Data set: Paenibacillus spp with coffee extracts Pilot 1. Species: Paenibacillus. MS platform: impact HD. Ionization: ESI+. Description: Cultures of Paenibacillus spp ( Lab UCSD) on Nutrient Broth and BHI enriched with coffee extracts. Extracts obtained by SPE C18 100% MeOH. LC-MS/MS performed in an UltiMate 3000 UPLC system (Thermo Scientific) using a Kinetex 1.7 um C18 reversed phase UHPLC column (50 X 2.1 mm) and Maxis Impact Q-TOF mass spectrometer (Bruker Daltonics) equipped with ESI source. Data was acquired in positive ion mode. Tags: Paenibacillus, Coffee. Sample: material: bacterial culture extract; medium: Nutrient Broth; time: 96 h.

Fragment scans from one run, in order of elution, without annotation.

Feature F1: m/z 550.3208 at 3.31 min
Major (over 40%):
211.122	229.134
Moderate (10 to 40%):
183.124	230.137
Minor (up to 10%):
70.022	86.057	184.127	212.125	306.204	324.215	326.194	342.227	439.285

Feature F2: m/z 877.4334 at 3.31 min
Major (over 40%):
217.112	244.110	244.146	877.431
Moderate (10 to 40%):
129.070	155.053	183.124	197.106	211.121	226.135	229.134	245.110	324.217	360.180	427.247	440.243	488.282	633.434

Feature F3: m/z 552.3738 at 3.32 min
Major (over 40%):
183.124	211.122	229.134
Moderate (10 to 40%):
70.022	230.138
Minor (up to 10%):
86.057	184.128	212.125	306.204	324.216	342.227	552.373

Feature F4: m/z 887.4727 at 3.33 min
Major (over 40%):
337.212	365.208	480.277	887.471
Moderate (10 to 40%):
183.124	261.106	366.212	481.281	627.351	772.407
Minor (up to 10%):
155.053	211.122	233.108	252.116	338.215	408.186	744.410	773.409

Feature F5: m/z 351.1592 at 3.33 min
Major (over 40%):
130.033	144.051	176.080
Moderate (10 to 40%):
110.036	120.047	131.036	132.048	146.030	156.052	158.066	186.066	188.044
Minor (up to 10%):
84.040	86.057	118.031	129.070	174.064	220.074

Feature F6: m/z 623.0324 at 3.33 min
Major (over 40%):
540.003	623.032
Moderate (10 to 40%):
331.941	393.962	413.969	415.965	455.982	475.989	477.985	558.014
Minor (up to 10%):
183.124	211.123	229.134	287.932	289.928	351.949	457.977	541.007

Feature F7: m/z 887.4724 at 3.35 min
Major (over 40%):
337.212	365.208	480.277	887.472
Moderate (10 to 40%):
183.124	211.122	229.134	252.118	261.106	366.212	481.281	627.351	772.405
Minor (up to 10%):
155.053	233.109	338.214	383.219	744.416

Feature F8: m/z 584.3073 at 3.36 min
Major (over 40%):
183.124	229.134
Moderate (10 to 40%):
70.022	120.047	181.072	211.122	217.112	230.137	245.110	342.226	376.214	473.271
Minor (up to 10%):
86.057	121.051	129.070	136.044	184.128	209.070

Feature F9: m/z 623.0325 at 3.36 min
Major (over 40%):
540.003	623.031
Moderate (10 to 40%):
331.941	393.962	413.970	415.964	455.981	475.989	477.984	558.015
Minor (up to 10%):
183.124	229.134	289.928	351.950	353.944	395.957	457.978	541.006

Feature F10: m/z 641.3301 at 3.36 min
Major (over 40%):
229.134
Moderate (10 to 40%):
70.022	173.103	183.124	201.100	211.122	230.137	298.162	342.227
Minor (up to 10%):
86.057	120.047	129.071	155.053	184.126	217.111	266.098	299.165	439.284

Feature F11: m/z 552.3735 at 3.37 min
Major (over 40%):
183.124	211.122	229.134
Moderate (10 to 40%):
70.022	230.137
Minor (up to 10%):
86.057	126.022	184.127	212.125	306.204	324.215	342.228	552.373

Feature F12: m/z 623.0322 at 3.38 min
Major (over 40%):
229.134	540.004	623.032
Moderate (10 to 40%):
183.124	282.165	331.941	393.962	413.969	415.965	455.982	475.989	477.985	558.014
Minor (up to 10%):
211.121	289.928	351.949	457.977	541.006

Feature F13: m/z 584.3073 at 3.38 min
Major (over 40%):
183.124	211.122	217.113	229.134	245.110
Moderate (10 to 40%):
70.022	86.057	120.047	129.070	184.128	245.167	342.226	376.213	473.272
Minor (up to 10%):
230.137	342.172	343.230	358.205

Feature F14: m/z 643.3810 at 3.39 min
Major (over 40%):
155.053	183.124	211.122	342.227
Moderate (10 to 40%):
120.047	127.054	184.127	217.112	229.134	245.167	284.124	302.135	343.230	399.193
Minor (up to 10%):
70.022	212.125	245.109	371.199

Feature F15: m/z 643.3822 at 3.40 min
Major (over 40%):
155.053	183.124	211.122	342.227
Moderate (10 to 40%):
70.022	120.047	127.054	184.128	217.112	245.167	284.124	302.135	343.231	399.195
Minor (up to 10%):
212.125	229.134	245.110	371.199

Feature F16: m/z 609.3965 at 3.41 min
Major (over 40%):
229.134
Moderate (10 to 40%):
70.023	183.124	211.123	230.137	268.148
Minor (up to 10%):
86.057	120.048	129.070	143.087	155.053	171.086	184.127	217.114	269.153	353.243	381.238	439.283

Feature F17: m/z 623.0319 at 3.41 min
Major (over 40%):
540.003	623.031
Moderate (10 to 40%):
229.134	331.941	351.949	393.962	413.969	415.965	455.981	475.989	477.984	558.014
Minor (up to 10%):
183.125	289.928	353.944	373.954	457.976	541.007

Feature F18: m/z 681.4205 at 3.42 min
Major (over 40%):
229.134
Moderate (10 to 40%):
70.022	86.057	120.047	129.069	136.044	183.123	211.122	215.118	230.137	243.114	340.174
Minor (up to 10%):
155.052	217.113	244.113	322.166	326.195	439.282

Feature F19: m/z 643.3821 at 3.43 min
Major (over 40%):
155.053	183.124	211.122	342.227
Moderate (10 to 40%):
70.022	86.056	120.047	127.054	184.127	212.126	217.112	229.134	245.168	284.124	302.136	343.230	399.195
Minor (up to 10%):
245.110

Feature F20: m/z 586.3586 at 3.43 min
Major (over 40%):
183.124	211.122	263.122
Moderate (10 to 40%):
70.023	86.057	120.047	229.134	264.125	586.358
Minor (up to 10%):
129.070	136.044	184.127	212.124	217.113	245.110	324.214	376.214	473.270

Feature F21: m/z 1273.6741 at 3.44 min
Major (over 40%):
1273.673
Moderate (10 to 40%):
337.212	365.209	608.376	609.379
Minor (up to 10%):
155.053	217.113	244.148	252.116	338.217	366.211	399.196	454.299	519.223	610.377	666.295	852.504	853.510

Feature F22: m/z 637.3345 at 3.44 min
Major (over 40%):
136.045	183.125	217.111	229.134	244.147	337.211	608.375
Moderate (10 to 40%):
70.022	86.057	110.036	120.047	129.071	155.054	211.122	245.111	365.210	366.207	609.378

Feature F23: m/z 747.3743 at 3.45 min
Major (over 40%):
233.108	261.106
Moderate (10 to 40%):
234.112	376.176	469.238
Minor (up to 10%):
70.022	86.057	116.037	136.045	183.124	211.122	262.109	279.117	326.195	372.182	377.181	470.241

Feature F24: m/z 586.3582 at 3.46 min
Major (over 40%):
183.124	211.122	263.121
Moderate (10 to 40%):
70.022	86.057	120.047	129.070	229.135	264.126
Minor (up to 10%):
110.036	136.044	169.107	184.126	212.124	245.110	324.215	376.213	586.360

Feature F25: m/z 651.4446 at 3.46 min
Major (over 40%):
183.124	211.122	229.134
Moderate (10 to 40%):
70.023	185.139	213.138	230.138	310.199	328.211	439.282
Minor (up to 10%):
86.057	120.047	129.071	184.128	212.126	324.213	326.195	651.444

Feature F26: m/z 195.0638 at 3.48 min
Major (over 40%):
138.035
Moderate (10 to 40%):
110.036	123.010	195.064
Minor (up to 10%):
83.020	109.005	139.038

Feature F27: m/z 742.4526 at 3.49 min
Major (over 40%):
155.053	183.124	211.122	324.216	441.300
Moderate (10 to 40%):
127.054	231.150	233.108	284.124	302.135	371.199	399.194	442.304	484.287	512.282	597.375	625.371	742.452

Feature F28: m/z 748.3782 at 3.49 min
Major (over 40%):
233.109	261.106
Moderate (10 to 40%):
70.022	86.057	120.047	136.044	155.055	183.124	197.104	211.122	212.126	229.135	234.113	324.213	326.194	376.175	469.238
Minor (up to 10%):
116.037

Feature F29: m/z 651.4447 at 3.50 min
Major (over 40%):
120.047	183.124	211.122	229.135
Moderate (10 to 40%):
70.022	86.057	110.036	129.070	136.045	155.052	169.107	197.105	213.139	230.135	310.199	328.209	649.376	651.446

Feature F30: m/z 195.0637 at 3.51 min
Major (over 40%):
138.035
Moderate (10 to 40%):
110.036	123.010	195.064
Minor (up to 10%):
83.020	109.004	139.038

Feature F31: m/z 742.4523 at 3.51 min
Major (over 40%):
155.053	183.124	211.122	441.301
Moderate (10 to 40%):
127.054	217.112	229.133	231.151	284.124	302.136	324.215	399.194	442.304	484.288	512.283	597.375	625.371	742.451

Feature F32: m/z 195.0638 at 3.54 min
Major (over 40%):
138.035
Moderate (10 to 40%):
110.036	123.010	195.064
Minor (up to 10%):
83.020	109.004	139.037

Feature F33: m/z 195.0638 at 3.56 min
Major (over 40%):
138.035
Moderate (10 to 40%):
110.036	123.010	195.064
Minor (up to 10%):
83.020	109.005	139.038

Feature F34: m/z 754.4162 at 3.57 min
Major (over 40%):
183.124	211.122	266.096	342.227	385.179	413.174
Moderate (10 to 40%):
70.022	120.047	184.127	217.112	229.134	330.204	343.232	386.181	399.252	414.176	510.229	595.324

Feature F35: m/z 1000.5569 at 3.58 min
Major (over 40%):
1000.557
Moderate (10 to 40%):
229.134	337.212	365.209	593.364	594.369	744.407	772.404
Minor (up to 10%):
155.053	183.124	245.109	261.105	338.216	484.296	505.237	595.368	740.433	773.411

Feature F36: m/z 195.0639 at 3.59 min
Major (over 40%):
138.035
Moderate (10 to 40%):
110.036	123.010	195.064
Minor (up to 10%):
83.021	109.005	139.038

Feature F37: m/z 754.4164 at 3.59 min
Major (over 40%):
183.124	211.122	266.096	342.227	385.176	413.173
Moderate (10 to 40%):
70.022	86.056	129.070	184.127	217.113	229.134	360.180	386.180	414.178	510.233	554.245	623.322

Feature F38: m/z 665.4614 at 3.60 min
Major (over 40%):
183.124	211.122	342.226
Moderate (10 to 40%):
70.021	86.057	129.070	136.045	212.126	229.133	245.168	324.214	343.230	665.460
Minor (up to 10%):
84.041	110.035	120.047	184.127	421.272

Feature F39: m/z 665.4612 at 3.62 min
Major (over 40%):
183.124	211.122	342.227
Moderate (10 to 40%):
70.023	86.057	110.036	129.070	136.044	184.127	212.125	229.134	245.167	324.217	343.230	665.460
Minor (up to 10%):
120.046	421.276	455.315

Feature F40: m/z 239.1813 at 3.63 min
Major (over 40%):
98.939	116.952
Moderate (10 to 40%):
134.964
Minor (up to 10%):
93.032	95.048	105.033	109.067	110.037	133.070	152.978	157.984

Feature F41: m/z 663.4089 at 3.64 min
Major (over 40%):
229.134
Moderate (10 to 40%):
183.124	211.122	230.137	322.163	342.227
Minor (up to 10%):
70.023	86.057	110.036	129.070	136.045	184.127	239.119	323.166	407.257	435.252	439.282

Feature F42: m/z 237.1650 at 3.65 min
Major (over 40%):
98.938
Moderate (10 to 40%):
81.030	95.047	105.034	107.051	110.036	116.952	134.965	147.089
Minor (up to 10%):
79.012	83.044	91.015	93.031	119.054	121.067	133.069	152.979	194.976

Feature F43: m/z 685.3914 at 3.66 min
Major (over 40%):
685.391
Moderate (10 to 40%):
572.305
Minor (up to 10%):
70.022	86.057	110.036	120.046	129.071	183.123	211.120	217.114	229.134	230.137	322.161	429.239	461.269	475.252	573.306	574.306

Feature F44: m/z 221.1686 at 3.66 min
Major (over 40%):
98.938	179.128
Moderate (10 to 40%):
93.033	116.952	120.047	122.053	134.966	135.062	136.068	177.114	180.130
Minor (up to 10%):
110.036	118.951	119.048	121.043	137.076	152.980

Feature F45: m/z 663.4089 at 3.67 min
Major (over 40%):
229.134
Moderate (10 to 40%):
70.022	183.124	230.138	322.163
Minor (up to 10%):
86.057	129.070	197.106	211.122	239.120	323.166	342.227	407.258	435.251	439.284

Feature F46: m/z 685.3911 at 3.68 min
Major (over 40%):
685.390
Moderate (10 to 40%):
572.304	573.306
Minor (up to 10%):
70.022	86.056	110.035	120.048	129.071	136.044	183.124	211.121	229.134	322.160	348.177	429.241	457.240	461.267	574.306

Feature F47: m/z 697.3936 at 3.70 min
Major (over 40%):
183.125	211.122
Moderate (10 to 40%):
70.022	86.057	120.047	129.070	184.128	229.135	326.196	372.180	376.213	469.238
Minor (up to 10%):
110.037	116.037	136.044	217.109	373.185	470.238

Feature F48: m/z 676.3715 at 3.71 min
Major (over 40%):
176.082	229.135	273.143	301.140	448.216
Moderate (10 to 40%):
70.022	120.046	155.053	183.125	217.111	230.136	245.110	274.148	302.141	420.219	449.221	676.371
Minor (up to 10%):
177.084

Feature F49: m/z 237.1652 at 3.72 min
Major (over 40%):
98.938	116.952
Moderate (10 to 40%):
84.042	134.965	181.049
Minor (up to 10%):
110.033	111.043	123.049	128.026	152.977	153.011	157.984	176.987	211.097	225.027	229.031

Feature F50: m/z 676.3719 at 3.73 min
Major (over 40%):
176.080	229.134	273.143	301.141	448.219
Moderate (10 to 40%):
70.023	120.047	136.043	183.122	217.111	230.139	244.114	274.143	302.143	420.226	449.214	676.370
Minor (up to 10%):
263.120

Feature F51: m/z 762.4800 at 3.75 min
Major (over 40%):
183.124	229.134
Moderate (10 to 40%):
70.022	211.122	324.179	421.237	439.285
Minor (up to 10%):
86.057	115.051	120.046	129.072	184.129	230.137	296.218	393.241	422.238	506.329	534.325

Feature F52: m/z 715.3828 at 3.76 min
Major (over 40%):
186.066	229.135
Moderate (10 to 40%):
120.047	155.052	183.089	187.069	211.086	215.097	230.137	312.157	340.152	358.164	487.226	586.323	715.380
Minor (up to 10%):
129.069	197.102	530.290

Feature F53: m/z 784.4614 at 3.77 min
Major (over 40%):
784.461
Moderate (10 to 40%):
671.370
Minor (up to 10%):
70.022	86.056	120.046	129.070	136.043	155.052	183.124	229.135	244.109	345.187	346.180	387.201	469.215	528.308	622.025	672.376

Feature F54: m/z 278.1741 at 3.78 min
Major (over 40%):
105.034	117.036	191.061	205.078	218.087	233.112
Moderate (10 to 40%):
91.016	115.020	129.038	155.057	178.052	179.059	192.067	193.076	203.063	204.070	217.080	278.174

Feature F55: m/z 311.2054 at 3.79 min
Major (over 40%):
185.046
Moderate (10 to 40%):
110.037	167.033	213.043
Minor (up to 10%):
70.022	84.041	98.938	116.953	120.045	129.068	140.018	168.036	179.057	186.050	195.032

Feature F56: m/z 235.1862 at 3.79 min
Major (over 40%):
130.033	131.036	203.062
Moderate (10 to 40%):
91.016	98.938	105.034	116.951	121.043	190.052	191.062	202.054	204.068	217.078	218.090	233.111
Minor (up to 10%):
103.016	110.038	205.081

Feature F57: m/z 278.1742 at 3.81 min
Major (over 40%):
91.016	105.034	117.036	191.061	205.078	218.087	233.112
Moderate (10 to 40%):
115.020	129.037	155.057	178.052	179.060	192.067	193.076	203.062	204.069	217.079	278.174

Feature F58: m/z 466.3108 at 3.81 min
Major (over 40%):
209.111	227.122	319.229	337.240	412.277	413.280
Moderate (10 to 40%):
130.033	147.087	157.072	158.053	199.125	211.126	213.142	225.142	227.160	229.137	320.231	338.244

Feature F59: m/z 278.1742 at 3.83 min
Major (over 40%):
91.016	105.034	117.036	191.061	205.078	218.087	233.112
Moderate (10 to 40%):
115.020	129.038	155.057	178.052	179.060	192.067	193.076	203.063	204.070	217.079	278.174

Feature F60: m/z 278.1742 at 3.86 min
Major (over 40%):
91.016	105.034	117.036	191.061	205.078	218.088	233.112
Moderate (10 to 40%):
115.020	129.038	155.057	178.052	179.060	192.067	193.076	203.062	204.070	217.079	278.174

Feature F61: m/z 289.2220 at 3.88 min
Major (over 40%):
81.029	93.031	95.048	105.034	107.051	109.066	119.051	133.069	135.085	147.087	161.105	217.173
Moderate (10 to 40%):
69.026	83.045	91.015	121.066	137.064	175.122

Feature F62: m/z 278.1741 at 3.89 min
Major (over 40%):
91.016	105.034	117.036	155.057	191.061	205.078	218.087	233.112
Moderate (10 to 40%):
115.020	129.038	178.052	179.059	192.067	193.076	203.063	204.070	217.080	278.173

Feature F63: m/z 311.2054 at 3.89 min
Major (over 40%):
309.190	311.204
Moderate (10 to 40%):
98.938	110.035	120.048
Minor (up to 10%):
70.022	93.030	95.023	116.951	133.067	136.043	183.065	193.073	195.063	231.108	291.151	293.112	293.187

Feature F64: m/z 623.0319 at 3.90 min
Major (over 40%):
540.003	623.032
Moderate (10 to 40%):
331.943	393.961	413.969	415.965	455.982	475.988	477.985	558.014
Minor (up to 10%):
289.928	290.911	333.190	351.949	353.945	395.960	457.977	541.006

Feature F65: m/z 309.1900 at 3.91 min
Major (over 40%):
309.189
Moderate (10 to 40%):
110.036	307.143
Minor (up to 10%):
84.039	95.048	98.938	116.949	120.047	129.068	130.018	130.032	139.055	155.052	157.075	183.120	192.054	205.047	291.157

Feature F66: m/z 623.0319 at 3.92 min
Major (over 40%):
540.003	623.031
Moderate (10 to 40%):
331.941	393.962	413.969	415.964	455.982	475.989	477.984	558.015
Minor (up to 10%):
274.916	287.931	289.927	291.924	351.950	353.944	457.978	541.008

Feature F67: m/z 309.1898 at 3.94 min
Major (over 40%):
309.189
Moderate (10 to 40%):
98.938	110.038	115.054
Minor (up to 10%):
70.023	84.040	120.045	121.069	133.067	134.966	136.044	155.055	156.050	162.014	165.071	181.072	201.993	307.145

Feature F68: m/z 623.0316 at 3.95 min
Major (over 40%):
540.003	623.031
Moderate (10 to 40%):
331.942	393.961	413.969	415.965	455.981	475.989	477.985	558.015
Minor (up to 10%):
269.920	289.928	290.912	291.924	351.949	353.944	457.977	541.006

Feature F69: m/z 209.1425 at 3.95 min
Major (over 40%):
125.075
Moderate (10 to 40%):
82.012	167.091	209.142
Minor (up to 10%):
98.022	126.078	149.077	154.044

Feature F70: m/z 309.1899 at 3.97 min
Major (over 40%):
309.190
Moderate (10 to 40%):
70.023	98.938	110.037	307.174
Minor (up to 10%):
84.042	86.059	116.954	120.048	123.053	129.069	130.032	134.967	155.054	156.049	191.092	195.063	226.991

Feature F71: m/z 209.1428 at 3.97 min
Major (over 40%):
125.075
Moderate (10 to 40%):
82.012	167.092	209.143
Minor (up to 10%):
70.022	98.023	126.077	149.078	154.045

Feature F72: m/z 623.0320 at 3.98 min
Major (over 40%):
540.003	623.031
Moderate (10 to 40%):
331.941	393.962	413.969	415.965	455.981	475.989	477.984	541.005	558.015
Minor (up to 10%):
269.919	289.928	329.946	343.167	351.949	353.944	457.978

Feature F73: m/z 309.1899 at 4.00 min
Major (over 40%):
307.173	309.189
Moderate (10 to 40%):
98.939	110.036	120.997	155.053
Minor (up to 10%):
70.023	84.040	112.052	116.953	120.048	129.073	143.050	157.038	213.032	231.100

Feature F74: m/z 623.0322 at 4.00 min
Major (over 40%):
540.003	623.031
Moderate (10 to 40%):
331.942	393.963	413.969	415.965	455.983	475.989	477.985	558.014
Minor (up to 10%):
287.933	289.927	333.937	341.151	343.168	351.948	457.977	541.005
